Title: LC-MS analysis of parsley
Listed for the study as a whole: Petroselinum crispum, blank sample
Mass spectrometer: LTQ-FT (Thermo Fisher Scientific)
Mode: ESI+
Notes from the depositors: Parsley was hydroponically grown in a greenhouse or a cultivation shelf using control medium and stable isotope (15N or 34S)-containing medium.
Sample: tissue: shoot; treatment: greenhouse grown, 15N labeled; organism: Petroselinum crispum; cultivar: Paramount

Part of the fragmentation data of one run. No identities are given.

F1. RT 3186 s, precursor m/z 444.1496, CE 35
427.415 ... 80
426.763 ... 100
425.465 ... 15
408.902 ... 8
391.045 ... 46
381.089 ... 15
373.189 ... 12
287.133 ... 15
245.255 ... 12
221.061 ... 14
205.072 ... 14
202.876 ... 19
190.918 ... 15
188.879 ... 9

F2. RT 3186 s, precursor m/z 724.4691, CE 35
688.922 ... 19
550.117 ... 24
469.081 ... 35
441.128 ... 51
429.104 ... 22
424.974 ... 38
411.309 ... 13
385.232 ... 22
367.004 ... 35
323.097 ... 35
302.113 ... 100
301.124 ... 78
287.080 ... 15
279.046 ... 12

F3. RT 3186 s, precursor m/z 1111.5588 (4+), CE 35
1422.687 ... 40
1421.982 ... 31
1379.034 ... 100
1341.179 ... 51
1291.557 ... 89
1248.407 ... 64
1204.043 ... 25
1198.705 ... 24
1180.250 ... 55
1150.646 ... 34
1145.098 ... 85
1144.435 ... 20
1083.445 ... 22
1064.137 ... 28

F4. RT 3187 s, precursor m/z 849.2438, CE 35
832.120 ... 69
814.117 ... 9
788.069 ... 16
584.131 ... 13
583.109 ... 5
565.819 ... 6
520.111 ... 100
519.084 ... 67
434.125 ... 6
272.146 ... 38
271.112 ... 39

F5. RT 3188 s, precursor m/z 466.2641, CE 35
457.778 ... 26
452.203 ... 30
449.270 ... 45
448.056 ... 59
439.381 ... 27
422.227 ... 49
378.972 ... 21
286.897 ... 100
269.197 ... 61
258.853 ... 41
256.969 ... 33
251.023 ... 34
240.773 ... 23
161.182 ... 21

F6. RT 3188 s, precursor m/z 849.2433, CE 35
831.195 ... 42
830.554 ... 3
813.197 ... 6
787.192 ... 14
601.109 ... 4
583.229 ... 6
565.243 ... 4
519.080 ... 100
433.086 ... 8
271.048 ... 48

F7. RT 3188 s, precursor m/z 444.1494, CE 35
426.980 ... 100
425.291 ... 6
391.039 ... 31
380.928 ... 12
305.077 ... 6
287.164 ... 23
269.104 ... 8
245.094 ... 26
231.013 ... 6
221.058 ... 10
205.123 ... 6
203.093 ... 30
189.023 ... 19
150.933 ... 5

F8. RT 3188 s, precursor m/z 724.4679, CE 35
550.131 ... 24
469.110 ... 28
441.006 ... 78
429.248 ... 42
424.984 ... 55
410.993 ... 39
385.436 ... 34
367.025 ... 72
341.202 ... 30
323.000 ... 48
309.108 ... 25
302.045 ... 100
301.057 ... 98
278.867 ... 24

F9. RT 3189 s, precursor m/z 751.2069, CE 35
733.166 ... 9
589.299 ... 9
519.131 ... 100
503.125 ... 15
463.032 ... 39
433.091 ... 7
301.086 ... 87
286.167 ... 10
271.033 ... 86
258.093 ... 5
233.072 ... 3

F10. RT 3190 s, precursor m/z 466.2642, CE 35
448.459 ... 24
305.368 ... 11
295.078 ... 100
287.107 ... 74
276.774 ... 16
269.272 ... 58
259.086 ... 21
251.086 ... 34
240.890 ... 11
233.223 ... 24
215.265 ... 19
175.015 ... 15
149.939 ... 17
137.138 ... 20

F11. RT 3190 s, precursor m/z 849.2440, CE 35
831.277 ... 38
830.660 ... 8
787.055 ... 12
687.342 ... 3
583.239 ... 7
565.214 ... 4
519.136 ... 100
433.147 ... 7
271.136 ... 50

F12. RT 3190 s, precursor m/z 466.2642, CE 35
453.349 ... 21
449.238 ... 100
439.489 ... 53
424.933 ... 20
423.263 ... 45
363.360 ... 18
326.967 ... 14
295.216 ... 32
287.783 ... 33
287.014 ... 24
219.133 ... 22
179.964 ... 20
173.089 ... 17
160.976 ... 14

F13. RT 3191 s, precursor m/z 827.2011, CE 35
809.145 ... 11
741.024 ... 4
681.129 ... 4
579.137 ... 20
561.034 ... 6
549.168 ... 54
519.062 ... 100
463.151 ... 4
433.145 ... 4
301.131 ... 30
291.194 ... 8
286.142 ... 5
271.051 ... 78

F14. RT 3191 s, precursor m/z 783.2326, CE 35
765.333 ... 100
764.544 ... 45
750.645 ... 20
747.381 ... 40
746.738 ... 22
651.128 ... 25
559.046 ... 20
557.161 ... 18
551.058 ... 45
550.087 ... 26
549.048 ... 18
535.199 ... 37
303.090 ... 17
300.947 ... 22

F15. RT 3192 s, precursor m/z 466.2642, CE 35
449.817 ... 20
449.112 ... 100
439.253 ... 36
423.254 ... 47
323.034 ... 20
318.081 ... 24
296.013 ... 30
294.852 ... 40
293.854 ... 19
288.233 ... 19
287.067 ... 37
259.142 ... 30
240.014 ... 22
201.111 ... 37

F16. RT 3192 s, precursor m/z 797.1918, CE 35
779.234 ... 4
651.204 ... 4
549.226 ... 9
519.161 ... 100
433.125 ... 5
270.989 ... 64
261.148 ... 5

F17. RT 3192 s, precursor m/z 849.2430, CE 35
831.027 ... 38
787.174 ... 13
687.297 ... 4
601.076 ... 5
583.193 ... 7
565.273 ... 5
547.218 ... 3
519.130 ... 100
433.117 ... 5
271.115 ... 50

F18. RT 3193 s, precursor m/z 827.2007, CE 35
809.109 ... 10
783.286 ... 4
740.841 ... 5
664.438 ... 4
579.239 ... 30
549.073 ... 52
519.094 ... 100
463.141 ... 4
313.050 ... 6
308.963 ... 3
301.099 ... 37
291.102 ... 5
285.943 ... 4
271.054 ... 92

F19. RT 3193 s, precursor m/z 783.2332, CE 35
765.701 ... 19
764.894 ... 100
746.790 ... 20
651.070 ... 21
621.158 ... 18
603.664 ... 21
575.161 ... 18
551.034 ... 49
535.363 ... 21
534.712 ... 23
519.199 ... 27
302.060 ... 23
301.156 ... 43
287.155 ... 19

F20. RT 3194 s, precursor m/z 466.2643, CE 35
449.439 ... 73
448.757 ... 78
439.355 ... 57
423.163 ... 35
421.370 ... 43
411.392 ... 22
407.214 ... 37
393.371 ... 24
295.099 ... 23
288.052 ... 100
270.052 ... 29
269.150 ... 32
252.011 ... 22
177.017 ... 46

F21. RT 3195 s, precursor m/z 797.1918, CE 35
651.179 ... 3
549.046 ... 10
519.057 ... 100
433.188 ... 5
270.979 ... 72
261.180 ... 4

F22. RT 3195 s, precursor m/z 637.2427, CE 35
619.252 ... 100
601.329 ... 29
505.117 ... 18
301.133 ... 30

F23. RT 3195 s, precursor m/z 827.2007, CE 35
809.392 ... 9
808.715 ... 4
783.198 ... 5
694.915 ... 3
578.973 ... 27
561.157 ... 5
549.210 ... 32
519.016 ... 93
463.095 ... 7
313.168 ... 5
309.106 ... 4
301.020 ... 30
291.178 ... 13
271.113 ... 100

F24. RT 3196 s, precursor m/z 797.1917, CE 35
779.144 ... 5
549.134 ... 9
519.063 ... 100
433.124 ... 3
271.077 ... 83
261.148 ... 5

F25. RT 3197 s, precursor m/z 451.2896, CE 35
433.255 ... 100
423.407 ... 33
407.192 ... 90
393.337 ... 13
384.745 ... 21
362.996 ... 13
353.231 ... 11
303.176 ... 15
289.156 ... 16
274.204 ... 17
270.930 ... 19
228.267 ... 16
227.164 ... 14
184.954 ... 13

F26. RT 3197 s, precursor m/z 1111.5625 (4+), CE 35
1423.026 ... 62
1379.471 ... 100
1341.752 ... 38
1292.177 ... 97
1248.669 ... 68
1204.903 ... 35
1198.684 ... 50
1180.602 ... 67
1151.673 ... 22
1145.651 ... 67
1144.977 ... 24
1084.214 ... 27
1064.867 ... 38
1026.850 ... 21

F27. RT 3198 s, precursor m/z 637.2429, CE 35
619.203 ... 100
601.297 ... 36
505.057 ... 11
301.127 ... 17

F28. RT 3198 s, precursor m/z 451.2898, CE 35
442.911 ... 31
441.888 ... 23
439.760 ... 22
436.091 ... 53
434.435 ... 28
433.229 ... 100
424.343 ... 28
423.479 ... 34
407.273 ... 88
393.326 ... 44
387.106 ... 35
377.162 ... 16
288.683 ... 38
171.096 ... 16

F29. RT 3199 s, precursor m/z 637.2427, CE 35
619.207 ... 100
601.293 ... 37
505.265 ... 10
301.160 ... 16

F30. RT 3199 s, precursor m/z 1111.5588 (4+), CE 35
1422.849 ... 86
1379.663 ... 81
1379.001 ... 47
1341.227 ... 45
1292.065 ... 100
1248.790 ... 64
1204.617 ... 38
1198.885 ... 41
1180.853 ... 75
1151.756 ... 26
1145.644 ... 83
1144.873 ... 26
1083.746 ... 21
1064.730 ... 54

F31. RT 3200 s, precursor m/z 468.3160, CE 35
458.828 ... 31
453.966 ... 56
450.306 ... 100
439.727 ... 69
425.516 ... 55
423.967 ... 32
419.219 ... 34
405.152 ... 28
402.344 ... 31
382.270 ... 56
371.317 ... 28
253.032 ... 33
243.009 ... 24
190.122 ... 25

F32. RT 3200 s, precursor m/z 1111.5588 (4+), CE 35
1422.748 ... 92
1422.139 ... 28
1379.333 ... 100
1341.467 ... 37
1291.826 ... 95
1248.732 ... 54
1240.821 ... 19
1204.628 ... 21
1198.548 ... 63
1180.508 ... 68
1151.471 ... 20
1145.224 ... 90
1083.747 ... 39
1064.416 ... 41

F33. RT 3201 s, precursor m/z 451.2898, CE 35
441.748 ... 26
433.291 ... 100
423.685 ... 25
415.487 ... 10
409.487 ... 7
407.192 ... 17
405.329 ... 10
393.269 ... 18
366.740 ... 33
363.021 ... 14
345.233 ... 9
329.101 ... 6
315.371 ... 6
289.274 ... 7

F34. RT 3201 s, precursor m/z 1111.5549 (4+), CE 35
1423.219 ... 61
1422.568 ... 28
1379.614 ... 100
1341.719 ... 43
1292.721 ... 34
1292.097 ... 51
1248.596 ... 43
1199.221 ... 28
1181.207 ... 30
1180.514 ... 40
1145.542 ... 94
1084.061 ... 24
1064.657 ... 34
1026.795 ... 28

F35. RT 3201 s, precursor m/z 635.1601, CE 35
617.179 ... 9
549.065 ... 6
503.168 ... 84
417.055 ... 5
301.083 ... 6
255.090 ... 100

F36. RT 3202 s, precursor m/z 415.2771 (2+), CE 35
710.433 ... 38
666.451 ... 54
622.437 ... 62
578.210 ... 100
534.323 ... 52
490.284 ... 27
406.632 ... 38
397.097 ... 32
302.520 ... 48
280.526 ... 66
258.428 ... 58
236.597 ... 73
214.474 ... 46
147.055 ... 36

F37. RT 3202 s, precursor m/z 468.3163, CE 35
451.237 ... 35
450.237 ... 100
440.046 ... 41
437.096 ... 22
425.485 ... 40
410.381 ... 21
409.178 ... 29
408.202 ... 17
379.716 ... 43
355.233 ... 27
337.337 ... 29
300.210 ... 21
271.200 ... 24
269.258 ... 31

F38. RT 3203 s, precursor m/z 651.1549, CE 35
565.072 ... 6
519.092 ... 62
475.187 ... 3
433.095 ... 5
271.023 ... 100

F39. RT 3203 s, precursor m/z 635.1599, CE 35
617.089 ... 5
549.060 ... 4
503.050 ... 87
459.124 ... 3
417.120 ... 5
301.150 ... 4
255.013 ... 100

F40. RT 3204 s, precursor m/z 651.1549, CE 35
566.129 ... 7
520.148 ... 73
519.130 ... 38
476.148 ... 4
434.147 ... 5
433.090 ... 3
272.063 ... 74
271.039 ... 100

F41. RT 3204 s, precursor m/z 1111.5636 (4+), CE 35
1422.955 ... 57
1422.181 ... 21
1379.539 ... 100
1378.854 ... 23
1341.551 ... 50
1292.182 ... 87
1248.531 ... 42
1198.747 ... 41
1180.564 ... 56
1151.162 ... 27
1145.390 ... 78
1083.957 ... 29
1064.601 ... 43
993.489 ... 21

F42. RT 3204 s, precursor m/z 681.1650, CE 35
663.243 ... 19
662.338 ... 6
649.220 ... 14
648.359 ... 4
645.335 ... 5
631.266 ... 3
595.010 ... 5
549.152 ... 51
505.090 ... 4
463.094 ... 5
319.212 ... 4
301.160 ... 100
286.112 ... 9
275.140 ... 5

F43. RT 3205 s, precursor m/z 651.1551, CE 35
565.090 ... 6
519.125 ... 58
475.138 ... 3
433.013 ... 5
271.099 ... 100

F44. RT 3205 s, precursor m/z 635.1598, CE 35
549.006 ... 4
503.122 ... 85
417.095 ... 5
255.038 ... 100

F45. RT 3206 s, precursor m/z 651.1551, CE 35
566.105 ... 6
565.205 ... 5
520.146 ... 63
519.127 ... 39
434.097 ... 4
433.213 ... 3
272.085 ... 62
271.008 ... 100

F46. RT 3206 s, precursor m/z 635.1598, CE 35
618.219 ... 13
600.295 ... 5
550.185 ... 6
504.135 ... 100
503.244 ... 38
418.104 ... 7
256.063 ... 80
255.072 ... 83

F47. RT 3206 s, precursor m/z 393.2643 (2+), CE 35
490.300 ... 73
446.339 ... 54
402.310 ... 80
380.561 ... 18
375.158 ... 100
366.959 ... 75
358.122 ... 42
349.269 ... 20
347.054 ... 19
323.008 ... 58
279.109 ... 33
249.922 ... 17
243.262 ... 25
231.038 ... 25

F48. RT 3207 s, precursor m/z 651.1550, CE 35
565.128 ... 5
519.103 ... 57
433.032 ... 5
271.072 ... 100

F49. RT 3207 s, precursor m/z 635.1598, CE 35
618.256 ... 10
600.337 ... 4
550.123 ... 6
504.117 ... 100
503.305 ... 42
460.167 ... 4
418.183 ... 7
417.119 ... 3
256.057 ... 81
255.064 ... 79

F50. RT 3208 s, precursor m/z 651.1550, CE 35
566.112 ... 7
565.051 ... 4
520.058 ... 70
519.133 ... 39
476.147 ... 4
434.188 ... 5
433.174 ... 4
272.091 ... 70
271.077 ... 100

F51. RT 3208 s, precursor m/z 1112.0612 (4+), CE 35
1422.699 ... 76
1379.274 ... 100
1341.333 ... 37
1291.909 ... 88
1248.746 ... 32
1241.001 ... 19
1204.369 ... 28
1198.230 ... 37
1181.087 ... 19
1180.307 ... 38
1151.287 ... 18
1145.268 ... 61
1084.176 ... 19
1064.586 ... 56

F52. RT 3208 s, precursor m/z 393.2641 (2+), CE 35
490.213 ... 58
446.328 ... 100
432.245 ... 14
402.317 ... 79
376.406 ... 30
375.266 ... 52
371.195 ... 14
370.238 ... 20
366.932 ... 41
365.055 ... 22
358.189 ... 40
343.989 ... 21
323.151 ... 38
231.237 ... 14

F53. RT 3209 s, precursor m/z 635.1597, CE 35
618.272 ... 4
550.123 ... 6
504.118 ... 100
503.041 ... 25
418.025 ... 5
256.107 ... 72
255.042 ... 77

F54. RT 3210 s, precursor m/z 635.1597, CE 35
619.207 ... 95
601.402 ... 48
600.748 ... 4
551.019 ... 4
505.220 ... 100
504.261 ... 40
503.073 ... 18
419.162 ... 3
301.117 ... 11
257.137 ... 43
256.066 ... 48
255.045 ... 70

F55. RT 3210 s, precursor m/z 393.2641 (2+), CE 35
490.188 ... 31
446.221 ... 74
411.245 ... 29
402.103 ... 21
384.153 ... 20
380.908 ... 21
378.584 ... 28
375.171 ... 100
358.311 ... 52
357.475 ... 40
351.074 ... 37
323.039 ... 27
249.961 ... 19
219.362 ... 19

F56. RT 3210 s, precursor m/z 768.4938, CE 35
750.132 ... 22
485.123 ... 100
473.106 ... 24
469.061 ... 38
455.100 ... 35
429.207 ... 35
424.974 ... 55
410.928 ... 39
385.190 ... 36
366.960 ... 65
327.301 ... 15
322.803 ... 30
309.164 ... 23
265.020 ... 15

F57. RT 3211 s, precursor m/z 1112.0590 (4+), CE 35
1423.084 ... 27
1422.424 ... 67
1379.355 ... 100
1341.240 ... 69
1292.074 ... 85
1248.573 ... 46
1241.115 ... 34
1198.560 ... 35
1180.440 ... 44
1151.289 ... 25
1145.756 ... 37
1144.978 ... 76
1083.898 ... 30
1064.476 ... 33

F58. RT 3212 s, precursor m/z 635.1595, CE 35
619.241 ... 60
601.283 ... 28
551.177 ... 4
505.136 ... 100
504.087 ... 26
503.041 ... 17
461.098 ... 3
419.157 ... 3
301.076 ... 4
257.072 ... 34
256.092 ... 51
255.051 ... 64

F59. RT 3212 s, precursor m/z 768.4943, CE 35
750.127 ... 51
714.586 ... 21
485.180 ... 84
455.218 ... 47
429.121 ... 40
425.284 ... 45
410.977 ... 93
385.336 ... 40
367.042 ... 100
353.140 ... 44
341.176 ... 31
322.728 ... 36
309.213 ... 23
265.075 ... 23

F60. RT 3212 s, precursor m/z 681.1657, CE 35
663.209 ... 17
662.375 ... 8
649.408 ... 11
648.573 ... 6
645.267 ... 3
631.190 ... 3
594.862 ... 6
549.044 ... 46
504.995 ... 4
463.171 ... 5
319.217 ... 3
301.168 ... 100
286.101 ... 10
275.296 ... 3

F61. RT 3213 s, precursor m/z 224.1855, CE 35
208.073 ... 8
207.048 ... 100
182.865 ... 28

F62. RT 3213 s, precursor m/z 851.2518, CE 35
833.118 ... 39
815.133 ... 4
603.296 ... 7
521.225 ... 5
519.158 ... 100
475.070 ... 4
433.161 ... 8
313.166 ... 3
271.060 ... 84

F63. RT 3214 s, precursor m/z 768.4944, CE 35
750.532 ... 25
485.134 ... 89
455.113 ... 100
424.935 ... 52
411.264 ... 93
397.265 ... 24
385.176 ... 27
380.956 ... 39
366.989 ... 67
353.113 ... 36
327.114 ... 23
323.003 ... 30
309.185 ... 24
264.921 ... 26

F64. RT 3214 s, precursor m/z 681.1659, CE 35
663.311 ... 13
662.133 ... 4
649.255 ... 13
645.379 ... 3
631.344 ... 4
595.064 ... 7
549.135 ... 46
504.974 ... 5
463.038 ... 4
301.114 ... 100
286.097 ... 9

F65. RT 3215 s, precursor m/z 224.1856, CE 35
208.109 ... 11
207.081 ... 100
205.971 ... 7
182.936 ... 30
164.947 ... 4

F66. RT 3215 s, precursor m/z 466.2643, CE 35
449.181 ... 100
437.113 ... 12
431.363 ... 59
423.386 ... 26
410.178 ... 13
409.158 ... 17
405.283 ... 18
376.760 ... 16
363.156 ... 13
302.682 ... 17
286.968 ... 16
283.189 ... 32
254.051 ... 33
173.114 ... 14

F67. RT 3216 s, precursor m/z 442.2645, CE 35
425.391 ... 29
424.363 ... 100
396.217 ... 9
385.272 ... 17
378.804 ... 10
377.856 ... 10
367.884 ... 31
366.371 ... 16
315.342 ... 20
302.806 ... 23
274.185 ... 12
255.017 ... 9
206.243 ... 9
132.006 ... 12

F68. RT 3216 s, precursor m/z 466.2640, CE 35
456.761 ... 21
449.194 ... 100
448.430 ... 97
435.503 ... 14
431.349 ... 29
423.439 ... 15
420.475 ... 14
407.201 ... 18
387.964 ... 19
387.291 ... 13
317.101 ... 12
303.152 ... 24
283.192 ... 49
220.906 ... 13

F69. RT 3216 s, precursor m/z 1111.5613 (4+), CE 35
1423.346 ... 42
1380.168 ... 65
1379.459 ... 73
1341.668 ... 81
1292.461 ... 86
1291.775 ... 41
1248.973 ... 100
1204.812 ... 38
1198.926 ... 40
1180.962 ... 95
1151.388 ... 43
1145.788 ... 79
1084.119 ... 43
1064.594 ... 48

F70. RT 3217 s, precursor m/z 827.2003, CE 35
809.298 ... 5
681.099 ... 7
579.283 ... 8
549.137 ... 100
519.142 ... 11
463.093 ... 9
301.141 ... 64
286.164 ... 8
271.077 ... 6
257.988 ... 4

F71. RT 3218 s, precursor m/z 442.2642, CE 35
426.467 ... 43
425.257 ... 57
424.445 ... 100
420.417 ... 32
414.277 ... 48
398.208 ... 35
383.204 ... 48
361.766 ... 23
350.149 ... 30
341.277 ... 24
315.899 ... 27
294.889 ... 65
235.098 ... 28
145.096 ... 48

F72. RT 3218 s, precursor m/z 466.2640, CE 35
449.223 ... 100
448.372 ... 23
438.904 ... 9
425.312 ... 10
424.482 ... 11
403.013 ... 18
290.192 ... 9
287.223 ... 9
283.173 ... 24
276.106 ... 12
269.154 ... 10
251.260 ... 10
232.841 ... 18
203.130 ... 12

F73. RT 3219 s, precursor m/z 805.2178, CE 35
787.223 ... 7
557.231 ... 21
519.136 ... 100
433.157 ... 9
271.102 ... 76

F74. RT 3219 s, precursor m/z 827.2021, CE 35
741.103 ... 4
681.177 ... 3
579.185 ... 7
549.170 ... 100
519.118 ... 19
505.199 ... 4
463.129 ... 10
433.124 ... 4
301.065 ... 62
286.088 ... 7
271.154 ... 9

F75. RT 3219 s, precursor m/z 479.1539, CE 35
464.099 ... 32
461.036 ... 76
451.085 ... 34
449.040 ... 100
448.375 ... 23
435.428 ... 30
433.106 ... 45
410.399 ... 27
376.337 ... 15
347.115 ... 31
341.997 ... 29
331.128 ... 47
317.011 ... 29
228.067 ... 33

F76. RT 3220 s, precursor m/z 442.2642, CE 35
432.684 ... 64
425.384 ... 88
414.250 ... 41
397.973 ... 47
397.248 ... 32
383.290 ... 57
371.297 ... 36
368.731 ... 100
367.382 ... 30
341.094 ... 60
339.686 ... 43
294.334 ... 37
292.985 ... 42
147.012 ... 40

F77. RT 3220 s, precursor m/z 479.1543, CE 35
460.931 ... 100
456.700 ... 18
451.178 ... 57
449.265 ... 34
447.320 ... 15
393.014 ... 24
359.403 ... 16
347.111 ... 26
338.407 ... 14
331.317 ... 23
321.064 ... 27
317.347 ... 24
284.908 ... 14
254.123 ... 12

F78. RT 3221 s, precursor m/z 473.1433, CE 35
464.847 ... 12
459.261 ... 10
455.168 ... 100
444.803 ... 11
436.793 ... 10
429.173 ... 23
323.297 ... 15
311.197 ... 22
291.291 ... 11
275.321 ... 10
273.090 ... 12
243.099 ... 12
181.106 ... 11
176.973 ... 15

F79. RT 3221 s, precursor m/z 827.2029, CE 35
809.427 ... 4
740.863 ... 4
681.190 ... 4
579.168 ... 7
549.065 ... 100
519.147 ... 13
505.123 ... 3
463.060 ... 8
301.195 ... 65
286.159 ... 9
271.170 ... 10

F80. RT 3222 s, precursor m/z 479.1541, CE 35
463.831 ... 20
461.027 ... 95
449.094 ... 89
447.367 ... 19
435.224 ... 100
433.330 ... 24
417.152 ... 17
347.149 ... 95
345.362 ... 23
337.275 ... 20
331.326 ... 79
317.338 ... 42
299.230 ... 14
208.927 ... 16

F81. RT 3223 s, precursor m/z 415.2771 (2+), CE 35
534.425 ... 31
490.306 ... 100
446.268 ... 53
402.198 ... 17
397.321 ... 42
380.148 ... 14
371.184 ... 15
327.160 ... 24
323.138 ... 23
309.173 ... 25
264.950 ... 20
221.085 ... 18
176.958 ... 43
132.955 ... 40

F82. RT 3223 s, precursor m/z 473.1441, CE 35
455.254 ... 100
438.184 ... 11
437.268 ... 13
431.393 ... 9
429.187 ... 14
427.439 ... 15
414.289 ... 11
382.087 ... 10
353.332 ... 12
318.828 ... 10
311.228 ... 17
224.953 ... 8
202.898 ... 10
166.073 ... 10

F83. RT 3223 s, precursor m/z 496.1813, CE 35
478.538 ... 100
477.682 ... 25
469.392 ... 12
466.433 ... 60
452.260 ... 42
438.403 ... 19
434.160 ... 23
428.213 ... 26
427.314 ... 12
422.343 ... 17
360.970 ... 12
332.033 ... 23
326.171 ... 13
231.105 ... 12

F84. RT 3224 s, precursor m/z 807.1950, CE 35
789.309 ... 29
782.141 ... 12
645.367 ... 15
631.622 ... 12
625.375 ... 11
559.318 ... 22
521.129 ... 77
520.089 ... 35
519.078 ... 64
395.193 ... 11
375.068 ... 13
273.122 ... 11
272.018 ... 42
271.058 ... 100

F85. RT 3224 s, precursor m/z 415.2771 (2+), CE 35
578.410 ... 17
534.067 ... 45
490.354 ... 73
446.277 ... 100
402.135 ... 66
400.692 ... 20
397.184 ... 53
371.335 ... 21
367.075 ... 40
322.898 ... 53
308.954 ... 33
265.006 ... 17
177.055 ... 45
132.977 ... 49

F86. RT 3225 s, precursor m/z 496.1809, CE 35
487.260 ... 88
479.129 ... 80
477.931 ... 100
465.155 ... 23
452.320 ... 21
451.188 ... 31
440.184 ... 44
438.324 ... 25
433.167 ... 43
370.256 ... 34
365.353 ... 27
332.100 ... 50
331.146 ... 32
231.206 ... 41

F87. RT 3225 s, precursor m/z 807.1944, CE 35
789.542 ... 16
763.327 ... 8
672.534 ... 8
631.414 ... 7
559.438 ... 13
558.486 ... 12
521.317 ... 45
520.461 ... 38
519.256 ... 35
433.391 ... 17
432.771 ... 13
395.150 ... 7
271.966 ... 12
271.069 ... 100

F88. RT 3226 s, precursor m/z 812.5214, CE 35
794.348 ... 30
776.733 ... 11
768.473 ... 9
529.179 ... 100
528.081 ... 13
512.965 ... 9
473.147 ... 25
469.310 ... 9
429.249 ... 8
425.181 ... 21
366.999 ... 24
341.112 ... 13
327.283 ... 8
323.089 ... 21

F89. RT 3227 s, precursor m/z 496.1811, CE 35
486.949 ... 20
478.816 ... 100
477.912 ... 58
469.206 ... 20
451.799 ... 20
439.173 ... 70
415.184 ... 20
396.376 ... 21
332.201 ... 20
331.374 ... 45
292.129 ... 16
256.169 ... 16
231.093 ... 41
169.890 ... 19

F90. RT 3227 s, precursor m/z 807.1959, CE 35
789.262 ... 22
763.428 ... 11
643.184 ... 14
559.348 ... 19
558.710 ... 18
557.259 ... 9
521.095 ... 46
520.132 ... 28
519.186 ... 32
433.166 ... 14
394.986 ... 12
273.164 ... 13
272.175 ... 19
271.133 ... 100

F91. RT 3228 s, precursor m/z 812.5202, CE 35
794.308 ... 20
780.358 ... 13
768.510 ... 19
529.030 ... 100
512.886 ... 12
473.323 ... 24
468.930 ... 35
454.826 ... 19
429.324 ... 13
425.234 ... 15
411.038 ... 42
367.128 ... 20
323.068 ... 13
264.892 ... 12
